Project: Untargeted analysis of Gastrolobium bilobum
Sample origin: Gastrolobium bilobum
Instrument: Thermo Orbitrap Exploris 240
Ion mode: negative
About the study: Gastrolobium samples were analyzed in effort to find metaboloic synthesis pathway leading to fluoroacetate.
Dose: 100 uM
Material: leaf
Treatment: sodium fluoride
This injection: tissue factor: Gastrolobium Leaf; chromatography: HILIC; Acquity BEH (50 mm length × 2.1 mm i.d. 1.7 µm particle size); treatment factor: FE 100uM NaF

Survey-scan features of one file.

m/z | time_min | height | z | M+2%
350.0730 | 1.41 | 8.2e4 | - | -
279.0697 | 1.41 | 1.3e5 | - | -
376.8124 | 1.41 | 1.1e5 | - | -
422.1304 | 1.41 | 7.7e4 | - | -
364.8724 | 1.41 | 6.8e4 | - | -
168.0666 | 1.41 | 6.4e4 | - | -
307.8560 | 1.41 | 5.8e4 | - | -
451.1376 | 1.42 | 4.4e5 | 1 | 43
258.9159 | 1.42 | 1.9e5 | - | -
228.0725 | 1.42 | 1.7e5 | - | -
529.1535 | 1.42 | 1.2e5 | - | -
199.8869 | 1.42 | 1.2e5 | - | -
51.2411 | 1.42 | 7.3e4 | - | -
356.1198 | 1.42 | 6.6e4 | - | -
561.0905 | 1.42 | 5.1e4 | - | -
201.0535 | 1.42 | 3.4e5 | - | -
211.0823 | 1.42 | 3.3e5 | - | -
165.0768 | 1.42 | 2.7e5 | - | -
207.9186 | 1.42 | 1.9e5 | - | -
203.0506 | 1.42 | 1.2e5 | - | -
226.0125 | 1.42 | 1.0e5 | - | -
202.0732 | 1.42 | 5.3e4 | - | -
429.1766 | 1.42 | 2.1e5 | 1 | -
143.8652 | 1.42 | 9.1e4 | - | -
306.0580 | 1.42 | 7.3e4 | - | -
174.8649 | 1.42 | 6.3e4 | - | -
226.8013 | 1.42 | 5.4e4 | - | -
155.8742 | 1.42 | 1.6e5 | - | -
340.8367 | 1.42 | 1.3e5 | - | -
224.8035 | 1.42 | 1.0e5 | - | -
297.1191 | 1.43 | 5.0e5 | 1 | -
216.8769 | 1.43 | 3.2e5 | - | -
180.8996 | 1.43 | 2.9e5 | - | -
289.0873 | 1.43 | 1.2e5 | - | -
166.8333 | 1.43 | 8.0e4 | - | -
394.0742 | 1.43 | 5.9e4 | - | -
314.1094 | 1.43 | 6.7e5 | 1 | -
185.8656 | 1.43 | 1.9e5 | - | -
224.9087 | 1.43 | 1.0e5 | - | -
241.8990 | 1.43 | 8.3e4 | - | -
163.8396 | 1.43 | 8.0e4 | - | -
172.8305 | 1.43 | 7.3e4 | - | -
153.9000 | 1.43 | 7.2e4 | - | -
191.8551 | 1.43 | 3.6e5 | - | -
421.1652 | 1.43 | 2.6e5 | 1 | -
136.9098 | 1.43 | 1.1e5 | - | -
126.8810 | 1.43 | 1.0e5 | - | -
128.8781 | 1.43 | 6.2e4 | - | -
335.1250 | 1.43 | 5.9e4 | - | -
178.8152 | 1.43 | 5.4e4 | - | -
287.0903 | 1.43 | 3.3e5 | - | -
386.8412 | 1.43 | 3.0e5 | 1 | 20
182.8967 | 1.43 | 1.2e5 | - | -
170.8333 | 1.43 | 1.2e5 | - | -
157.8720 | 1.43 | 1.1e5 | - | -
326.8301 | 1.43 | 9.0e4 | - | -
190.8425 | 1.43 | 6.5e4 | - | -
408.8231 | 1.43 | 6.2e4 | - | -
172.8678 | 1.44 | 2.6e5 | - | -
158.8467 | 1.44 | 1.5e5 | - | -
326.9034 | 1.44 | 7.1e4 | - | -
249.9422 | 1.44 | 5.2e4 | - | -
170.8708 | 1.44 | 3.8e5 | - | -
146.9660 | 1.44 | 3.0e5 | - | -
141.8681 | 1.44 | 1.2e5 | - | -
365.1065 | 1.44 | 9.4e4 | - | -
168.8362 | 1.44 | 7.9e4 | - | -
451.2187 | 1.44 | 9.8e4 | - | -
263.0673 | 1.44 | 5.8e4 | - | -
299.0903 | 1.44 | 5.8e4 | - | -
91.0239 | 1.45 | 6.9e4 | - | -
468.2087 | 1.45 | 1.6e5 | - | -
326.1094 | 1.45 | 1.1e5 | - | -
69.2408 | 1.45 | 1.6e5 | - | -
175.0248 | 1.45 | 8.1e4 | - | -
170.9969 | 1.46 | 5.8e4 | - | -
355.1247 | 1.46 | 6.2e5 | 1 | -
171.0663 | 1.46 | 2.9e5 | - | -
174.0125 | 1.46 | 5.6e4 | - | -
423.1122 | 1.46 | 2.2e5 | 1 | -
93.0206 | 1.46 | 1.5e5 | - | -
688.1627 | 1.46 | 9.4e4 | - | -
147.0663 | 1.46 | 2.6e5 | - | -
309.1192 | 1.46 | 1.1e5 | - | -
495.1470 | 1.46 | 5.9e4 | - | -
227.9998 | 1.47 | 1.8e5 | - | -
98.9068 | 1.47 | 1.1e5 | - | -
191.0197 | 1.47 | 2.8e5 | - | -
342.1043 | 1.47 | 9.5e4 | - | -
385.1466 | 1.47 | 9.5e4 | - | -
298.0803 | 1.47 | 9.5e4 | - | -
501.1405 | 1.47 | 9.5e4 | - | -
354.0962 | 1.47 | 6.7e4 | - | -
381.1151 | 1.48 | 1.7e5 | 1 | -
364.1250 | 1.48 | 1.3e5 | - | -
227.0583 | 1.48 | 7.0e4 | - | -
159.8868 | 1.48 | 6.0e4 | - | -
100.9050 | 1.48 | 5.4e4 | - | -
669.1672 | 1.48 | 2.0e5 | 1 | -
230.1034 | 1.48 | 1.1e5 | - | -
267.0660 | 1.48 | 6.7e4 | - | -
385.1141 | 1.48 | 6.5e4 | - | -
659.1384 | 1.48 | 5.3e5 | 1 | 35
355.1036 | 1.48 | 3.9e5 | 1 | -
273.0253 | 1.48 | 1.1e5 | - | -
343.1399 | 1.48 | 9.1e4 | - | -
77.0044 | 1.48 | 6.0e5 | - | -
175.0612 | 1.48 | 6.3e4 | - | -
439.0891 | 1.49 | 7.4e4 | - | -
363.0698 | 1.49 | 6.9e4 | - | -
388.0921 | 1.49 | 4.4e5 | 1 | -
371.1019 | 1.49 | 2.2e5 | - | -
361.0730 | 1.49 | 1.8e5 | - | -
165.0226 | 1.49 | 1.0e5 | - | -
267.0833 | 1.49 | 2.6e5 | - | -
91.0241 | 1.49 | 5.7e4 | - | -
297.0769 | 1.49 | 4.8e5 | - | -
99.0088 | 1.49 | 3.4e5 | - | -
269.0315 | 1.49 | 1.8e5 | - | -
222.9347 | 1.49 | 5.7e4 | - | -
251.0207 | 1.50 | 1.1e5 | - | -
190.0357 | 1.50 | 6.4e4 | - | -
204.0878 | 1.50 | 6.0e5 | 1 | -
450.1617 | 1.50 | 5.8e5 | 1 | -
93.0079 | 1.50 | 4.7e5 | - | -
240.0644 | 1.50 | 9.6e4 | - | -
297.1192 | 1.50 | 7.2e4 | - | -
502.1708 | 1.50 | 6.7e4 | - | -
436.1097 | 1.50 | 5.2e4 | - | -
423.1428 | 1.50 | 1.9e5 | 1 | 23
144.9919 | 1.50 | 7.0e4 | - | -
501.1602 | 1.50 | 6.0e4 | - | -
287.0903 | 1.50 | 5.2e4 | - | -
373.1167 | 1.50 | 7.7e4 | - | -
513.0384 | 1.50 | 7.1e4 | - | -
455.1534 | 1.50 | 6.0e4 | - | -
487.0908 | 1.50 | 5.6e4 | - | -
483.1723 | 1.50 | 5.5e4 | - | -
68.9958 | 1.51 | 1.1e5 | - | -
421.1367 | 1.51 | 1.0e5 | - | -
230.7664 | 1.51 | 7.2e4 | - | -
500.1622 | 1.51 | 6.7e4 | - | -
234.7615 | 1.51 | 6.3e4 | - | -
235.0823 | 1.51 | 2.4e5 | - | -
411.2026 | 1.51 | 7.5e4 | - | -
322.0781 | 1.51 | 5.9e4 | - | -
142.8967 | 1.51 | 5.5e4 | - | -
363.0886 | 1.51 | 6.2e4 | - | -
518.1881 | 1.51 | 5.3e4 | - | -
287.0084 | 1.52 | 2.9e5 | - | -
390.1077 | 1.52 | 1.5e5 | - | -
130.0510 | 1.52 | 1.3e5 | - | -
376.0887 | 1.52 | 7.5e4 | - | -
719.1497 | 1.52 | 5.2e4 | - | -
94.9808 | 1.52 | 6.3e5 | - | -
593.1512 | 1.52 | 5.8e5 | 1 | 9
184.0615 | 1.52 | 5.7e5 | - | -
166.0510 | 1.52 | 1.7e5 | - | -
123.9020 | 1.52 | 1.1e5 | - | -
449.2030 | 1.52 | 7.3e4 | - | -
80.0016 | 1.52 | 5.3e4 | - | -
656.1470 | 1.52 | 1.1e5 | - | -
629.1277 | 1.52 | 9.9e4 | - | -
68.9958 | 1.53 | 1.3e5 | - | -
267.0723 | 1.53 | 8.8e4 | - | -
188.0352 | 1.53 | 2.1e5 | - | -
126.8809 | 1.53 | 8.1e4 | - | -
343.0800 | 1.53 | 7.2e4 | - | -
531.1727 | 1.53 | 6.1e4 | - | -
413.2183 | 1.53 | 2.2e5 | 1 | -
161.0456 | 1.53 | 9.6e4 | - | -
459.2236 | 1.53 | 9.3e4 | - | -
227.0607 | 1.53 | 6.2e4 | - | -
370.0991 | 1.53 | 1.4e5 | - | -
252.0514 | 1.53 | 3.5e5 | 1 | -
363.0287 | 1.53 | 1.4e5 | - | -
173.0045 | 1.53 | 6.0e4 | - | -
189.0400 | 1.53 | 6.0e4 | - | -
192.0336 | 1.53 | 5.7e4 | - | -
244.0132 | 1.53 | 5.3e4 | - | -
145.0143 | 1.53 | 5.2e4 | - | -
352.9995 | 1.53 | 5.1e4 | - | -
181.0176 | 1.54 | 6.0e5 | 1 | 6
146.9660 | 1.54 | 2.4e5 | - | -
201.0350 | 1.54 | 8.6e4 | - | -
407.1096 | 1.54 | 8.1e4 | - | -
226.0568 | 1.54 | 7.3e4 | - | -
393.0775 | 1.54 | 6.0e4 | - | -
284.0624 | 1.54 | 3.3e5 | - | -
257.0434 | 1.54 | 3.0e5 | - | -
199.0379 | 1.54 | 2.8e5 | - | -
221.0667 | 1.54 | 2.4e5 | - | -
418.0992 | 1.54 | 2.1e5 | - | -
401.1091 | 1.54 | 1.7e5 | - | -
209.0667 | 1.54 | 1.7e5 | - | -
231.9465 | 1.54 | 7.4e4 | - | -
342.9710 | 1.54 | 6.8e4 | - | -
323.0883 | 1.54 | 5.6e4 | - | -
217.0983 | 1.54 | 5.3e4 | - | -
189.0339 | 1.54 | 1.7e5 | - | -
